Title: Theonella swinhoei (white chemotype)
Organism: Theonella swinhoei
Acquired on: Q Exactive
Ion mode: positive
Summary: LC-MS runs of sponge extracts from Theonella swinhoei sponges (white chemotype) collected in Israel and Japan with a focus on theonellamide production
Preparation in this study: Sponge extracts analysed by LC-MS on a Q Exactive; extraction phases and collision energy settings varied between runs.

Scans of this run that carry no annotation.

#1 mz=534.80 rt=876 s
m/z: 113.0600, 114.0633, 133.0860, 149.0447, 149.0594, 153.0908, 167.0551, 167.0700, 173.0598, 177.1126, 179.1067, 239.1265, 299.0613, 300.0629, 344.9765, 415.0355
Relative intensity: 100, 7, 44, 6, 5, 4, 8, 11, 10, 9, 5, 4, 36, 6, 8, 5

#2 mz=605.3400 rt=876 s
m/z: 133.0860, 145.0647, 149.0962, 151.1117, 167.0702, 173.0597, 175.0754, 175.1329, 177.0892, 177.1134, 179.1067, 189.0909, 195.1015, 217.0858, 218.0892, 219.1029, 239.1275, 241.1434, 270.3151
Relative intensity: 35, 5, 4, 4, 8, 16, 16, 5, 5, 7, 4, 22, 12, 100, 17, 6, 34, 4, 4

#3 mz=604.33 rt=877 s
m/z: 133.0859, 167.0703, 173.0597, 175.0753, 177.1129, 189.0908, 195.1017, 217.0858, 218.0891, 239.1274
Relative intensity: 29, 6, 13, 9, 6, 19, 6, 100, 17, 16

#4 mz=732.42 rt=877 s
m/z: 105.0339, 105.0702, 107.0859, 113.0600, 114.0633, 131.0705, 133.0860, 153.0909, 155.0853, 167.0705, 169.1011, 173.0596, 177.1122, 179.1064, 183.1166, 209.1327, 211.1480, 212.1513, 221.1328, 223.1482, 227.1434, 237.1276, 239.1269, 239.1440, 255.1377, 256.1412, 273.1490, 283.1692, 301.1435, 317.2103, 327.1592, 345.1688, 367.2117, 407.2436, 717.4051
Relative intensity: 20, 5, 4, 100, 6, 4, 78, 5, 5, 7, 27, 17, 14, 4, 4, 9, 61, 11, 13, 10, 4, 15, 7, 7, 37, 8, 4, 15, 10, 6, 16, 9, 5, 5, 5

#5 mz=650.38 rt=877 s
m/z: 105.0338, 113.0600, 114.0632, 133.0859, 151.1116, 173.0597, 175.0754, 177.0907, 177.1123, 179.1065, 189.0908, 195.1017, 197.1170, 217.0858, 218.0890, 239.1274, 241.1431
Relative intensity: 14, 100, 5, 33, 7, 9, 10, 5, 5, 11, 9, 8, 18, 33, 6, 23, 20

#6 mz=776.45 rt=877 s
m/z: 113.0601, 114.0633, 133.0861, 151.1117, 153.0910, 155.0854, 167.0706, 169.1011, 173.0598, 175.0755, 177.1123, 179.1068, 209.1329, 211.1482, 212.1516, 221.1331, 223.1483, 227.1436, 237.1277, 239.1276, 239.1457, 241.1423, 255.1380, 256.1415, 273.1501, 277.1807, 283.1703, 301.1438, 317.2110, 327.1597, 345.1699, 345.2072, 367.2122, 407.2429, 435.2380, 761.4308
Relative intensity: 100, 7, 76, 5, 6, 5, 10, 26, 20, 5, 16, 5, 11, 62, 10, 13, 11, 5, 19, 12, 8, 5, 39, 7, 5, 5, 18, 13, 8, 22, 11, 5, 10, 7, 6, 6

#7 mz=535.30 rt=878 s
m/z: 113.0601, 114.0633, 133.0860, 149.0450, 149.0596, 153.0909, 167.0555, 167.0702, 173.0597, 177.1127, 179.1063, 239.0952, 239.1274, 281.0509, 299.0615, 300.0622, 344.9762, 359.0284, 415.0368
Relative intensity: 100, 6, 44, 5, 4, 4, 11, 11, 9, 10, 4, 5, 5, 4, 44, 9, 10, 6, 5

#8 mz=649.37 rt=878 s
m/z: 145.0648, 149.0961, 153.0909, 167.0705, 173.0597, 175.0755, 177.0910, 177.1124, 179.1065, 189.0910, 195.1015, 197.1173, 217.0859, 218.0893, 219.1024, 239.1275, 240.1313, 241.1428
Relative intensity: 5, 6, 5, 8, 16, 16, 8, 9, 4, 25, 15, 4, 100, 17, 7, 49, 6, 6

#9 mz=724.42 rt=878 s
m/z: 151.1118, 153.0911, 157.0859, 163.0754, 167.0706, 169.1012, 173.0599, 175.0753, 177.0907, 177.1122, 179.1066, 181.0863, 181.1226, 183.1015, 195.0806, 195.1015, 195.1210, 197.0966, 197.1171, 203.1071, 207.1012, 217.0857, 225.1119, 226.1159, 227.1273, 239.1276, 239.1485, 240.1318, 241.1432, 242.1468, 247.1119, 253.1029, 283.1766, 327.2001, 367.2143, 379.1758
Relative intensity: 27, 23, 12, 22, 36, 11, 71, 14, 9, 46, 43, 15, 9, 11, 11, 9, 10, 8, 45, 10, 15, 10, 100, 14, 20, 42, 10, 11, 93, 16, 15, 8, 11, 10, 10, 17

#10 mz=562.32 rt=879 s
m/z: 133.0860, 151.1116, 167.0701, 173.0596, 175.0755, 177.1125, 179.1072, 189.0909, 195.1016, 197.1173, 217.0858, 218.0891, 219.1010, 239.1278, 241.1429
Relative intensity: 44, 6, 15, 16, 20, 10, 9, 18, 9, 18, 100, 20, 5, 18, 19

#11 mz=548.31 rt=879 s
m/z: 114.0633, 123.1170, 133.0859, 134.0893, 135.0805, 137.0959, 139.0755, 149.0597, 149.0964, 151.1120, 153.0911, 155.1066, 157.0860, 163.0755, 165.0911, 167.0703, 173.0595, 175.1111, 177.0912, 177.1122, 179.1064, 181.0862, 183.1017, 185.0811, 195.1205, 197.0977, 197.1168, 207.1013, 217.0865, 219.1377, 225.1116, 227.1271, 239.1274, 241.1424, 293.1392, 379.1761
Relative intensity: 21, 4, 100, 8, 5, 4, 8, 4, 4, 12, 10, 10, 8, 7, 8, 35, 36, 4, 7, 23, 21, 14, 22, 7, 4, 4, 23, 4, 4, 4, 30, 22, 11, 22, 4, 8

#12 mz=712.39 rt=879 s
m/z: 149.0594, 149.0961, 151.1118, 153.0911, 167.0706, 169.1010, 173.0596, 175.0755, 177.0908, 177.1124, 179.1065, 187.1116, 195.0801, 195.1004, 197.1169, 211.1478, 219.1007, 225.1117, 239.1055, 239.1273, 241.1430, 255.1385, 279.1739, 283.1737, 293.1374, 295.1664, 323.1623, 324.1675, 327.1992, 341.1735, 367.1900, 369.1685, 379.1748, 413.1931, 414.1976, 591.3373
Relative intensity: 24, 21, 30, 61, 61, 24, 100, 51, 18, 82, 46, 21, 34, 17, 55, 34, 27, 22, 19, 73, 73, 48, 19, 19, 28, 41, 77, 21, 27, 29, 28, 19, 32, 62, 18, 32

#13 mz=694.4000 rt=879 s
m/z: 105.0339, 113.0600, 114.0632, 133.0860, 149.0960, 151.1116, 173.0597, 175.0754, 177.0908, 177.1122, 179.1065, 189.0909, 195.1017, 197.1171, 217.0858, 218.0892, 239.1274, 241.1431
Relative intensity: 14, 100, 5, 31, 4, 6, 9, 8, 5, 4, 11, 10, 8, 17, 29, 6, 23, 19

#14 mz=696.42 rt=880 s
m/z: 149.0962, 151.1117, 153.0910, 157.0860, 167.0704, 169.1013, 169.1224, 173.0597, 175.0756, 177.0910, 177.1123, 179.1066, 180.1100, 189.0907, 193.1224, 195.0811, 195.1018, 197.1172, 198.1207, 211.1482, 217.0860, 218.0899, 219.1022, 221.1346, 225.1107, 237.1295, 239.1273, 240.1312, 241.1432, 242.1465, 255.1387, 283.1773, 521.2757
Relative intensity: 9, 23, 7, 5, 11, 11, 7, 15, 18, 13, 19, 40, 6, 4, 5, 4, 20, 78, 9, 13, 7, 4, 9, 5, 6, 5, 68, 15, 100, 15, 5, 5, 6

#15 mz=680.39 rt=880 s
m/z: 149.0599, 149.0964, 151.1118, 153.0911, 157.0862, 163.0754, 167.0705, 169.1014, 173.0599, 175.0757, 177.0910, 177.1124, 179.1068, 181.0863, 183.1018, 195.0809, 195.1214, 197.1172, 203.1073, 207.1014, 217.0864, 225.1120, 226.1159, 227.1272, 239.1279, 239.1488, 240.1320, 241.1434, 242.1467, 247.1120, 253.1039, 283.1769, 293.1413, 327.1995, 367.2148, 379.1753
Relative intensity: 13, 11, 28, 21, 11, 22, 37, 9, 66, 14, 9, 41, 48, 18, 11, 8, 9, 49, 10, 15, 9, 100, 12, 20, 35, 9, 12, 94, 16, 13, 8, 10, 9, 8, 10, 15

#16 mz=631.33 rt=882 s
m/z: 133.0860, 134.0895, 139.0756, 145.0648, 149.0600, 149.0956, 153.0912, 165.0726, 167.0703, 169.1010, 171.1169, 173.0597, 175.0758, 177.1126, 179.1063, 189.0910, 195.0803, 195.1016, 195.1202, 197.0962, 197.1171, 215.1069, 217.0860, 218.0896, 225.0909, 239.1273, 241.1248, 241.1414, 243.1010, 269.1159, 285.1115, 287.1271, 289.1432, 345.2043, 379.1758, 521.2746
Relative intensity: 100, 7, 6, 6, 7, 7, 11, 6, 16, 10, 10, 21, 11, 25, 9, 29, 6, 7, 6, 15, 8, 9, 85, 13, 9, 32, 9, 9, 8, 8, 6, 22, 10, 6, 6, 9

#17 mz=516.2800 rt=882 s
m/z: 113.0600, 114.0632, 133.0860, 151.1113, 167.0703, 171.1380, 173.0596, 175.0755, 177.1128, 179.1063, 189.0908, 195.1008, 197.1165, 217.0858, 218.0893, 219.1021, 239.1274, 293.1364
Relative intensity: 100, 6, 39, 5, 15, 9, 17, 15, 8, 5, 11, 5, 7, 68, 8, 5, 13, 4

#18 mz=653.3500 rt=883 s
m/z: 105.0339, 113.0600, 114.0633, 133.0860, 151.1116, 167.0708, 169.1008, 173.0598, 175.0754, 177.1128, 179.1066, 197.1171, 211.1482, 227.2004, 239.1276, 241.1432
Relative intensity: 11, 100, 6, 30, 8, 4, 6, 5, 4, 4, 13, 21, 8, 4, 6, 20

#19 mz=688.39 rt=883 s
m/z: 151.0752, 151.1119, 155.0854, 167.0703, 169.1011, 170.1046, 173.0598, 177.1123, 183.1176, 197.0961, 209.1328, 211.1480, 212.1513, 217.0862, 221.1325, 223.1481, 227.1429, 237.1275, 238.1309, 239.1460, 255.1377, 256.1411, 273.1487, 283.1327, 283.1690, 284.1726, 301.1433, 302.1469, 327.1593, 328.1628, 345.1694, 346.1734, 367.2129, 673.3771
Relative intensity: 5, 4, 8, 6, 37, 6, 13, 13, 4, 5, 11, 100, 18, 6, 20, 14, 7, 24, 5, 11, 84, 18, 17, 8, 30, 7, 28, 5, 25, 6, 22, 6, 4, 8

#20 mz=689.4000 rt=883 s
m/z: 151.0757, 151.1116, 155.0856, 167.0701, 169.1011, 170.1046, 173.0600, 177.1123, 183.1167, 197.0965, 209.1323, 211.1481, 212.1513, 217.0853, 221.1327, 223.1483, 227.1425, 237.1273, 239.1255, 239.1471, 255.1378, 256.1412, 273.1487, 274.1513, 283.1324, 283.1686, 284.1718, 301.1431, 302.1458, 327.1594, 328.1615, 345.1700, 346.1727, 367.2111, 435.2364, 673.3750
Relative intensity: 5, 6, 8, 9, 37, 6, 12, 20, 5, 5, 8, 100, 20, 7, 19, 13, 7, 23, 5, 11, 77, 19, 16, 4, 6, 28, 8, 26, 7, 23, 7, 23, 5, 5, 4, 9

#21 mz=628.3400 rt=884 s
m/z: 133.0860, 149.0597, 151.0756, 151.1116, 153.0912, 167.0702, 169.1008, 171.1167, 173.0598, 175.0758, 177.1129, 179.1068, 195.0805, 197.0961, 197.1171, 211.1481, 213.0907, 215.1068, 217.0862, 223.0756, 225.0905, 227.2002, 239.1056, 239.1273, 241.1218, 241.1434, 243.1006, 255.1384, 257.1172, 267.1009, 273.1502, 285.1117, 287.1273, 301.1452, 345.1689, 367.2110
Relative intensity: 100, 7, 7, 7, 7, 17, 17, 7, 33, 9, 23, 10, 21, 16, 11, 18, 9, 10, 8, 21, 11, 8, 8, 12, 9, 12, 8, 17, 7, 10, 7, 28, 23, 10, 8, 7

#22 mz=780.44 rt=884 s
m/z: 113.0601, 114.0633, 133.0860, 149.0962, 153.0909, 167.0704, 173.0598, 175.0753, 177.0908, 177.1121, 179.1064, 189.0910, 195.1016, 197.1171, 211.1481, 217.0859, 218.0895, 239.1275, 241.1430, 367.2117
Relative intensity: 100, 6, 48, 5, 4, 5, 10, 5, 5, 10, 5, 14, 7, 4, 4, 43, 6, 28, 7, 8

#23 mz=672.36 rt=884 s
m/z: 149.0597, 151.0756, 151.1117, 153.0911, 167.0703, 169.1010, 171.1170, 173.0598, 175.0758, 177.1126, 179.1065, 195.0805, 197.0960, 197.1167, 211.1482, 213.0905, 215.1067, 217.0862, 223.0756, 225.0908, 227.2004, 228.2039, 237.1277, 239.1055, 239.1274, 241.1217, 241.1407, 255.1379, 267.1004, 283.1731, 285.1116, 287.1273, 301.1439, 327.1571, 345.1685, 367.2130
Relative intensity: 10, 9, 8, 12, 17, 25, 8, 30, 13, 29, 9, 29, 20, 12, 24, 12, 11, 10, 21, 13, 100, 17, 11, 11, 17, 10, 14, 34, 10, 8, 24, 26, 13, 8, 13, 11

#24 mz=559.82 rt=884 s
m/z: 121.1015, 133.0860, 134.0896, 151.1118, 153.0909, 167.0705, 169.1009, 171.1377, 173.0597, 175.0755, 177.0902, 177.1128, 179.1068, 189.0910, 195.1014, 197.0961, 197.1170, 203.1066, 211.1482, 212.1511, 217.0859, 218.0895, 219.1012, 225.1116, 239.1269, 241.1428, 255.1375, 256.1414, 293.1371, 327.1977
Relative intensity: 4, 64, 4, 6, 6, 20, 6, 9, 24, 16, 4, 17, 9, 17, 8, 4, 11, 5, 17, 13, 100, 14, 9, 4, 20, 6, 8, 8, 7, 4

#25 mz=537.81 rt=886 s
m/z: 113.0602, 114.0634, 133.0862, 151.1118, 153.0911, 167.0556, 167.0702, 169.1013, 173.0600, 177.1133, 179.1067, 197.1174, 211.1484, 239.1280, 241.1437, 255.1387, 285.1121, 293.1392, 299.0619, 300.0624, 301.0596, 344.9767
Relative intensity: 100, 7, 38, 4, 4, 9, 14, 5, 10, 9, 6, 6, 5, 6, 4, 4, 10, 6, 30, 9, 7, 7

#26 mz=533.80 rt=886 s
m/z: 113.0602, 114.0633, 133.0861, 149.0599, 153.0911, 167.0556, 167.0703, 173.0599, 177.1127, 179.1066, 187.1121, 283.1331, 285.1120, 299.0617, 344.9765
Relative intensity: 100, 6, 41, 5, 4, 6, 10, 12, 11, 5, 4, 6, 4, 23, 5

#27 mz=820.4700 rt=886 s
m/z: 113.0601, 114.0633, 133.0860, 153.0909, 155.0854, 167.0699, 169.1012, 170.1047, 173.0598, 175.0759, 177.1122, 179.1063, 183.1167, 197.0952, 209.1329, 211.1481, 212.1516, 217.0858, 221.1330, 223.1482, 227.1430, 237.1275, 238.1309, 239.1265, 239.1436, 241.1425, 255.1379, 256.1417, 273.1488, 277.1809, 283.1318, 283.1681, 301.1437, 327.1597, 345.1691, 367.2116
Relative intensity: 100, 7, 68, 6, 6, 9, 33, 5, 17, 5, 15, 6, 5, 5, 11, 71, 12, 7, 17, 12, 5, 26, 6, 9, 9, 6, 47, 10, 11, 5, 6, 21, 14, 16, 15, 13

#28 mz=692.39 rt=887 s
m/z: 149.0960, 151.1118, 153.0913, 167.0704, 169.1012, 170.1046, 173.0595, 175.0754, 177.0908, 177.1129, 179.1066, 187.1122, 189.0903, 195.1014, 197.1169, 211.1482, 212.1516, 215.1056, 217.0859, 218.0893, 219.1015, 225.1124, 239.1273, 239.1499, 241.1433, 255.1385, 277.1802, 367.2124
Relative intensity: 14, 5, 14, 23, 10, 5, 30, 20, 16, 22, 10, 5, 22, 22, 14, 18, 13, 6, 100, 17, 5, 5, 82, 6, 21, 5, 6, 18

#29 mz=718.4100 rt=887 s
m/z: 149.0596, 151.1117, 153.0906, 167.0702, 169.1012, 171.1167, 173.0596, 175.0758, 177.1126, 179.1063, 189.0910, 195.0801, 197.0960, 197.1170, 203.1065, 211.1485, 212.1512, 215.1060, 217.0858, 223.0755, 225.0902, 225.1119, 227.2003, 228.2040, 239.1054, 239.1271, 241.1214, 241.1429, 243.1379, 255.1369, 267.1010, 283.1714, 285.1114, 287.1271, 317.2112, 367.2117
Relative intensity: 8, 7, 10, 12, 18, 9, 28, 9, 25, 12, 13, 15, 16, 10, 7, 14, 8, 7, 35, 16, 10, 7, 100, 20, 7, 20, 10, 18, 7, 8, 7, 7, 13, 21, 8, 12

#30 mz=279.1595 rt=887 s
m/z: 57.0707, 90.9482, 118.9428, 130.9791, 136.9532, 149.0233, 150.0265, 158.9739, 160.9894, 176.9847, 179.0000, 180.0024
Relative intensity: 14, 8, 23, 4, 44, 100, 10, 10, 43, 15, 68, 4

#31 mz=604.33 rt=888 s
m/z: 131.0704, 133.0860, 134.0892, 145.0647, 149.0962, 151.1118, 153.0908, 157.0862, 167.0704, 167.1062, 169.0860, 169.1014, 171.0805, 171.1381, 173.0597, 175.0755, 175.1099, 177.0908, 177.1124, 179.1066, 189.0910, 193.1222, 195.1015, 197.1172, 203.1066, 211.1483, 212.1511, 217.0859, 218.0891, 219.1018, 225.1121, 239.1275, 241.1424, 277.1811, 293.1382, 367.2115
Relative intensity: 5, 80, 7, 5, 10, 8, 9, 4, 19, 5, 5, 8, 5, 5, 32, 33, 4, 11, 19, 8, 24, 4, 30, 9, 5, 15, 7, 100, 16, 11, 5, 78, 9, 5, 6, 11

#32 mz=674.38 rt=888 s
m/z: 149.0597, 151.1118, 153.0910, 167.0703, 169.1009, 171.1169, 173.0597, 175.0757, 177.1124, 179.1067, 189.0910, 195.0802, 197.0961, 197.1170, 211.1482, 212.1514, 213.0911, 215.1068, 217.0860, 223.0760, 225.0905, 225.1120, 227.2004, 228.2038, 239.1057, 239.1272, 241.1217, 241.1436, 243.1012, 255.1385, 269.1164, 285.1114, 287.1274, 288.1312, 289.1443, 367.2117
Relative intensity: 13, 11, 18, 27, 34, 20, 51, 17, 44, 19, 21, 26, 38, 20, 25, 15, 10, 27, 54, 19, 22, 15, 100, 21, 10, 20, 22, 24, 18, 13, 13, 30, 51, 12, 19, 22

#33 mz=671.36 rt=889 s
m/z: 153.0912, 155.0856, 167.0703, 169.1011, 173.0597, 175.0757, 177.1125, 179.1064, 183.1170, 185.0965, 195.0804, 197.0961, 197.1171, 209.1324, 211.1481, 212.1519, 217.0856, 221.1330, 223.0758, 223.1490, 227.2004, 228.2032, 237.1277, 239.1056, 239.1270, 239.1482, 241.1427, 255.1380, 256.1405, 277.1800, 283.1700, 285.1121, 301.1436, 327.1591, 345.1684, 367.2115
Relative intensity: 14, 10, 14, 52, 39, 14, 28, 11, 9, 8, 19, 9, 12, 10, 100, 16, 12, 21, 15, 12, 91, 13, 25, 11, 11, 13, 17, 48, 10, 9, 26, 23, 8, 11, 9, 18

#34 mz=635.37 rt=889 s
m/z: 133.0859, 134.0894, 135.0806, 139.0757, 149.0597, 149.0960, 151.1117, 153.0911, 157.0864, 163.0751, 167.0710, 169.1012, 171.1168, 173.0596, 175.0755, 177.0911, 177.1123, 179.1066, 195.0808, 195.1015, 197.1168, 217.0865, 219.1010, 225.1117, 239.1275, 240.1317, 241.1207, 241.1429, 242.1461, 247.1099, 283.1750, 289.1432, 379.1727
Relative intensity: 100, 6, 5, 4, 6, 6, 18, 15, 4, 5, 23, 4, 5, 36, 16, 6, 24, 34, 6, 7, 40, 4, 6, 36, 46, 6, 4, 59, 12, 5, 6, 4, 5

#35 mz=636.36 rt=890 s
m/z: 133.0860, 135.0805, 139.0750, 149.0596, 149.0958, 151.0753, 151.1117, 153.0911, 157.0863, 163.0753, 167.0703, 169.1012, 169.1223, 173.0594, 175.0751, 175.1114, 177.0901, 177.1128, 179.1066, 181.0860, 195.0801, 195.1015, 197.1168, 217.0868, 225.0918, 225.1112, 239.1271, 240.1321, 241.1213, 241.1431, 242.1467, 247.1115, 283.1310, 285.1122, 367.2095, 379.1725
Relative intensity: 99, 7, 5, 7, 5, 7, 28, 15, 6, 6, 26, 6, 5, 35, 12, 5, 6, 25, 47, 10, 5, 6, 49, 5, 5, 34, 28, 12, 6, 100, 17, 4, 5, 5, 5, 7

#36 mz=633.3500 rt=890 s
m/z: 131.0702, 133.0859, 134.0896, 149.0597, 149.0962, 151.0754, 151.1116, 153.0912, 167.0702, 169.0868, 169.1010, 171.1161, 173.0596, 175.0754, 175.0965, 177.0910, 177.1121, 179.1062, 185.0968, 189.0906, 193.1216, 195.1016, 197.1172, 217.0858, 218.0900, 219.1019, 225.1113, 239.1061, 239.1274, 239.1498, 240.1307, 241.1429, 289.1433, 367.2118
Relative intensity: 4, 100, 5, 6, 11, 4, 17, 14, 19, 5, 5, 6, 17, 23, 4, 15, 27, 32, 4, 12, 6, 17, 41, 28, 5, 5, 6, 7, 75, 5, 15, 70, 15, 13

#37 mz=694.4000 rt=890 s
m/z: 149.0962, 151.1118, 153.0910, 157.0861, 167.0706, 167.1066, 169.1225, 173.0599, 175.0756, 177.0910, 177.1123, 179.1067, 189.0910, 193.1223, 195.0813, 195.1016, 197.1172, 217.0860, 218.0896, 219.1020, 225.1120, 239.1278, 240.1312, 241.1433, 367.2130, 413.1940
Relative intensity: 12, 19, 6, 6, 10, 4, 5, 18, 16, 16, 13, 31, 11, 6, 4, 27, 60, 37, 7, 9, 4, 100, 15, 82, 11, 4

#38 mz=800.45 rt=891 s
m/z: 113.0600, 114.0633, 133.0860, 149.0597, 153.0909, 167.0702, 169.1008, 173.0596, 175.0757, 177.1122, 179.1065, 195.0806, 197.1172, 211.1481, 239.1061, 239.1281, 241.1427, 249.1643, 255.1382, 279.1746, 295.1688, 323.1636, 324.1675, 367.1862, 413.1950
Relative intensity: 100, 6, 41, 4, 5, 7, 6, 15, 6, 9, 4, 10, 4, 5, 5, 7, 6, 4, 6, 11, 9, 18, 4, 8, 10

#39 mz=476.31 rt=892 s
m/z: 105.0338, 106.0521, 113.0600, 114.0633, 133.0859, 151.1114, 167.0700, 169.1008, 173.0597, 175.0754, 177.1125, 179.1068, 197.1174, 211.1480, 239.1274, 241.1437
Relative intensity: 22, 6, 100, 7, 58, 5, 13, 5, 8, 12, 11, 7, 14, 6, 6, 7

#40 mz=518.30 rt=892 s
m/z: 113.0600, 114.0633, 133.0859, 149.0450, 167.0555, 167.0702, 173.0597, 175.0753, 177.1126, 179.1068, 189.0909, 195.1016, 197.1171, 217.0857, 218.0893, 219.1016, 239.0947, 239.1270, 241.1432, 299.0613, 300.0609, 344.9762, 359.0294
Relative intensity: 100, 6, 38, 10, 15, 14, 13, 16, 8, 7, 4, 7, 15, 21, 4, 6, 5, 12, 11, 56, 13, 14, 6
